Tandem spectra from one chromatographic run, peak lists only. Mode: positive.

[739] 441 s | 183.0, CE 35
m=165.0 h=2
m=159.7 h=2
m=141.8 h=100
m=104.8 h=1

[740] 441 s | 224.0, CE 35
m=224.0 h=3
m=211.8 h=1
m=209.9 h=6
m=208.0 h=39
m=207.1 h=19
m=206.0 h=17
m=204.0 h=4
m=200.9 h=5
m=196.2 h=5
m=193.9 h=2
m=188.1 h=2
m=182.8 h=100
m=177.8 h=1
m=166.0 h=2
m=164.9 h=3
m=164.0 h=2
m=161.1 h=2
m=159.8 h=3
m=159.1 h=2
m=151.7 h=2
m=138.0 h=2
m=120.9 h=2

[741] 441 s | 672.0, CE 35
m=663.6 h=57
m=653.5 h=85
m=651.6 h=100
m=625.9 h=35
m=625.3 h=35
m=608.7 h=98
m=591.7 h=72
m=380.7 h=55
m=376.3 h=41

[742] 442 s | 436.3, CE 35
m=420.2 h=1
m=419.0 h=2
m=416.8 h=4
m=410.2 h=2
m=406.6 h=3
m=396.1 h=4
m=394.0 h=1
m=392.2 h=100
m=391.5 h=12
m=390.9 h=16
m=378.9 h=2
m=365.3 h=3
m=327.3 h=3
m=318.6 h=6
m=308.7 h=4
m=280.5 h=5
m=279.1 h=7
m=261.7 h=2
m=201.3 h=1
m=193.1 h=4
m=177.1 h=2
m=133.1 h=3

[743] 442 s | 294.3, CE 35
m=275.9 h=12
m=273.3 h=1
m=270.6 h=2
m=267.0 h=2
m=253.9 h=8
m=252.9 h=6
m=252.1 h=2
m=251.1 h=1
m=249.0 h=100
m=235.5 h=1
m=220.9 h=1

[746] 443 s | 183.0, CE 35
m=165.0 h=2
m=159.7 h=1
m=141.8 h=100
m=104.8 h=1

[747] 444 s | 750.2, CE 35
m=734.8 h=30
m=710.6 h=79
m=706.6 h=100

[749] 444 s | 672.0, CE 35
m=654.9 h=42
m=626.2 h=25
m=625.4 h=34
m=610.6 h=19
m=365.5 h=23
m=239.0 h=100

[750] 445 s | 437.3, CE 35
m=428.2 h=5
m=423.3 h=4
m=420.4 h=8
m=419.5 h=12
m=418.9 h=10
m=417.0 h=4
m=396.6 h=1
m=395.9 h=4
m=394.0 h=2
m=392.1 h=100
m=391.4 h=46
m=379.1 h=5
m=375.9 h=7
m=374.2 h=4
m=298.5 h=1
m=279.0 h=4
m=247.2 h=2
m=221.6 h=3
m=212.8 h=5
m=179.2 h=4
m=166.9 h=3
m=148.8 h=8

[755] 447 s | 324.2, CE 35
m=307.1 h=4
m=283.9 h=1
m=280.0 h=2
m=270.2 h=1
m=269.1 h=100
m=268.1 h=32
m=213.1 h=1
m=212.2 h=1

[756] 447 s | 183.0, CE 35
m=164.9 h=2
m=159.7 h=2
m=141.8 h=100
m=105.0 h=1

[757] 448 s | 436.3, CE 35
m=428.0 h=3
m=413.8 h=3
m=397.0 h=7
m=395.9 h=3
m=392.6 h=8
m=391.9 h=100
m=375.0 h=5
m=345.0 h=4
m=336.5 h=6
m=297.3 h=4
m=292.8 h=2
m=280.0 h=2
m=279.1 h=2
m=278.0 h=1
m=261.6 h=6
m=259.8 h=1
m=257.2 h=2
m=238.9 h=5
m=149.1 h=3

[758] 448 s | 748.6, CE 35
m=730.4 h=83
m=729.2 h=42
m=686.4 h=100

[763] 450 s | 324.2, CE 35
m=268.1 h=100
m=212.1 h=4

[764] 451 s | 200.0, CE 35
m=181.9 h=6
m=181.0 h=1
m=176.8 h=1
m=158.9 h=100
m=97.1 h=2

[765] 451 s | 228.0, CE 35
m=210.0 h=2
m=186.8 h=100

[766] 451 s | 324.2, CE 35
m=316.6 h=1
m=307.0 h=3
m=283.8 h=2
m=279.0 h=2
m=269.2 h=100
m=268.1 h=29
m=213.1 h=4
m=212.0 h=1

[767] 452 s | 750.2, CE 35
m=703.6 h=100

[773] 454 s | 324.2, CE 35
m=279.1 h=1
m=268.1 h=100
m=212.0 h=3

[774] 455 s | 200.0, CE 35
m=182.0 h=5
m=158.8 h=100

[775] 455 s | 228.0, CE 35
m=210.1 h=2
m=186.8 h=100
m=182.1 h=1
m=95.8 h=1

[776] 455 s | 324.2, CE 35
m=306.9 h=2
m=283.7 h=1
m=279.0 h=2
m=269.2 h=100
m=268.1 h=32
m=213.2 h=2
m=212.2 h=2

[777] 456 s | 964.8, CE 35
m=956.5 h=100
m=852.9 h=20

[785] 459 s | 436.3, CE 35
m=418.7 h=3
m=417.9 h=3
m=394.0 h=1
m=391.6 h=1
m=391.0 h=100
m=355.5 h=1
m=342.9 h=2
m=286.9 h=1
m=279.1 h=3
m=260.6 h=3
m=166.9 h=1
m=149.0 h=5

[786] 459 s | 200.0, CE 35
m=181.9 h=4
m=176.8 h=2
m=158.8 h=100
m=112.0 h=2

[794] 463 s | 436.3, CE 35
m=423.9 h=1
m=418.9 h=2
m=417.8 h=2
m=395.3 h=1
m=391.1 h=100
m=390.4 h=9
m=364.0 h=2
m=148.8 h=3

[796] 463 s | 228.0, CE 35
m=210.0 h=5
m=209.2 h=2
m=200.1 h=2
m=186.8 h=100

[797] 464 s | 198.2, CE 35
m=181.2 h=12
m=180.1 h=37
m=163.0 h=17
m=156.9 h=31
m=128.1 h=24
m=125.0 h=16
m=121.0 h=49
m=113.9 h=31
m=110.9 h=42
m=110.0 h=14
m=106.9 h=48
m=99.8 h=30
m=96.9 h=79
m=95.0 h=64
m=92.9 h=32
m=85.9 h=20
m=82.9 h=100
m=80.9 h=41
m=78.9 h=23
m=71.8 h=23
m=68.9 h=60
m=66.9 h=21

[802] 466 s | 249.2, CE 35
m=230.9 h=11
m=228.4 h=1
m=220.9 h=1
m=208.8 h=2
m=208.0 h=2
m=206.9 h=4
m=204.9 h=3
m=202.9 h=5
m=193.1 h=9
m=191.0 h=1
m=190.4 h=1
m=189.1 h=3
m=174.9 h=10
m=173.0 h=100
m=158.9 h=1
m=132.9 h=2
m=123.1 h=1
m=116.8 h=15
m=114.8 h=35
m=100.8 h=4

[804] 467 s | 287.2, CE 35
m=287.4 h=12
m=271.2 h=8
m=270.3 h=8
m=269.1 h=100
m=259.0 h=8
m=251.0 h=13
m=247.5 h=13
m=245.8 h=39
m=243.2 h=11
m=241.1 h=16
m=231.0 h=16
m=225.0 h=45
m=217.1 h=15
m=199.0 h=16
m=189.1 h=17
m=187.2 h=7
m=176.9 h=7
m=176.0 h=11
m=163.1 h=10
m=145.2 h=15
m=124.9 h=17
m=124.0 h=7

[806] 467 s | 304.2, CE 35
m=288.9 h=4
m=287.0 h=70
m=286.2 h=50
m=281.7 h=8
m=280.7 h=24
m=276.6 h=3
m=268.0 h=4
m=263.8 h=56
m=262.9 h=100
m=259.9 h=5
m=258.8 h=27
m=257.9 h=9
m=254.3 h=3
m=250.0 h=4
m=248.0 h=2
m=246.0 h=2
m=241.2 h=3
m=228.0 h=9
m=219.2 h=2
m=199.0 h=10
m=166.9 h=2
m=99.7 h=2

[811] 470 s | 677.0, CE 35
m=674.1 h=100
m=652.8 h=18
m=635.9 h=23
m=603.9 h=23
m=596.7 h=45
m=549.3 h=43

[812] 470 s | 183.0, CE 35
m=165.0 h=3
m=159.8 h=2
m=141.8 h=100
m=123.0 h=1
m=104.9 h=2

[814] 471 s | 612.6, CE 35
m=612.8 h=49
m=594.2 h=34
m=592.3 h=45
m=589.0 h=100
m=586.4 h=43
m=577.0 h=28
m=566.9 h=45
m=556.8 h=41
m=356.9 h=30
m=305.5 h=49
m=283.5 h=76

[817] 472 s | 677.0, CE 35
m=658.7 h=74
m=656.9 h=59
m=650.9 h=100
m=634.7 h=37
m=630.4 h=45
m=227.0 h=31

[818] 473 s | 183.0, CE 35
m=165.0 h=3
m=159.7 h=1
m=141.8 h=100
m=104.9 h=1

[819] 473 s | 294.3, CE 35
m=275.9 h=2
m=265.9 h=1
m=253.8 h=4
m=252.9 h=4
m=251.0 h=2
m=249.1 h=100
m=172.8 h=1

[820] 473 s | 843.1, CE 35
m=816.7 h=95
m=772.0 h=100

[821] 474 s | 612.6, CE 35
m=612.9 h=35
m=596.4 h=13
m=595.0 h=15
m=576.9 h=31
m=357.0 h=25
m=354.9 h=15
m=305.5 h=100

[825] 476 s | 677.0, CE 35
m=663.3 h=100
m=659.1 h=24
m=591.7 h=45
m=570.9 h=45
m=394.3 h=44

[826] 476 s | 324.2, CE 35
m=307.1 h=5
m=283.9 h=2
m=280.1 h=2
m=270.2 h=1
m=269.1 h=100
m=268.1 h=30
m=213.0 h=3
m=212.0 h=3

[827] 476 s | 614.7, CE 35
m=597.2 h=21
m=584.7 h=40
m=573.7 h=21
m=473.5 h=19
m=356.9 h=7
m=308.3 h=10
m=307.4 h=100

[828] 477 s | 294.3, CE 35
m=276.0 h=3
m=271.7 h=1
m=253.9 h=1
m=253.0 h=4
m=250.2 h=1
m=249.1 h=100
m=224.0 h=1
m=172.9 h=3

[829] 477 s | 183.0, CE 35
m=164.9 h=3
m=141.8 h=100
m=104.9 h=2

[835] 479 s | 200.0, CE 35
m=181.9 h=7
m=172.0 h=2
m=158.8 h=100
m=157.1 h=1
m=115.2 h=1
m=100.7 h=1
m=97.9 h=1

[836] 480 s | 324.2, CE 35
m=307.1 h=3
m=304.4 h=1
m=279.9 h=2
m=270.1 h=1
m=269.1 h=100
m=268.1 h=31
m=213.1 h=2
m=212.0 h=2

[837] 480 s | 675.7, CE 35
m=675.4 h=68
m=667.6 h=100
m=661.8 h=56
m=657.5 h=62
m=631.8 h=19
m=435.6 h=25

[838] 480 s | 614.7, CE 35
m=605.8 h=87
m=587.3 h=72
m=569.7 h=31
m=553.7 h=43
m=551.0 h=82
m=361.2 h=83
m=308.4 h=100
m=177.2 h=92

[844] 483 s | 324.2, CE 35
m=278.9 h=1
m=268.1 h=100
m=212.0 h=3

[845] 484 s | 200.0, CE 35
m=190.9 h=1
m=181.9 h=2
m=176.9 h=1
m=158.8 h=100
m=111.8 h=1
m=97.0 h=1

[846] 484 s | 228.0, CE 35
m=210.0 h=4
m=204.6 h=1
m=192.1 h=1
m=186.9 h=100
m=181.9 h=2
m=175.1 h=1

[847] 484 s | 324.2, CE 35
m=307.1 h=3
m=289.3 h=1
m=283.3 h=1
m=269.1 h=100
m=268.2 h=34
m=267.1 h=1
m=213.0 h=3
m=212.0 h=1

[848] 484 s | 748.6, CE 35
m=720.3 h=65
m=704.5 h=100

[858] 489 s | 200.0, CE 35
m=191.3 h=1
m=182.0 h=6
m=176.8 h=3
m=172.0 h=1
m=164.0 h=1
m=158.8 h=100
m=111.9 h=2
m=82.9 h=1
m=69.8 h=1

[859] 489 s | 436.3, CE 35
m=434.3 h=1
m=422.3 h=1
m=419.5 h=4
m=418.2 h=4
m=412.1 h=3
m=391.6 h=3
m=391.0 h=100
m=371.8 h=5
m=365.7 h=1
m=340.2 h=1
m=326.2 h=3
m=260.7 h=1
m=259.7 h=2
m=191.0 h=2

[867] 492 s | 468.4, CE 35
m=451.6 h=14
m=450.1 h=43
m=437.9 h=25
m=423.2 h=49
m=354.9 h=15
m=255.3 h=20
m=203.2 h=100
m=186.5 h=20

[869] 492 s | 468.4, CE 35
m=451.6 h=89
m=449.1 h=21
m=446.5 h=38
m=442.0 h=45
m=433.0 h=38
m=424.3 h=34
m=423.1 h=100
m=411.4 h=43
m=395.8 h=14
m=297.3 h=12
m=257.1 h=14
m=255.3 h=12
m=204.1 h=75
m=203.3 h=13

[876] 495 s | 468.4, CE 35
m=451.3 h=25
m=426.9 h=15
m=423.2 h=7
m=411.8 h=6
m=400.3 h=4
m=388.5 h=17
m=306.4 h=7
m=259.4 h=8
m=257.5 h=8
m=203.2 h=100

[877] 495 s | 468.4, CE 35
m=428.0 h=5
m=423.1 h=100
m=422.3 h=15
m=411.8 h=22
m=353.1 h=20
m=257.3 h=10
m=232.9 h=8
m=204.2 h=32

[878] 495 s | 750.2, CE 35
m=674.9 h=100
m=547.2 h=86

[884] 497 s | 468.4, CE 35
m=450.2 h=74
m=448.8 h=16
m=427.2 h=10
m=423.1 h=66
m=420.0 h=9
m=222.0 h=26
m=203.2 h=100

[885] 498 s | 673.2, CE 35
m=371.2 h=100

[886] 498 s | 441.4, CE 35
m=423.5 h=80
m=422.8 h=10
m=401.0 h=20
m=395.4 h=21
m=329.1 h=35
m=326.9 h=29
m=325.3 h=41
m=317.2 h=30
m=315.3 h=16
m=301.1 h=21
m=257.1 h=47
m=255.1 h=24
m=247.2 h=24
m=219.2 h=29
m=203.2 h=100
m=189.1 h=27

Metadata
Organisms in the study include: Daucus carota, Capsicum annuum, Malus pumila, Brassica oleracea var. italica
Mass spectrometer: LTQ-FT (Thermo Fisher Scientific)
Run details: organism: Cucurbita maxima; tissue: fruit; isolate: KDRI2022_SE62_KP014
Project: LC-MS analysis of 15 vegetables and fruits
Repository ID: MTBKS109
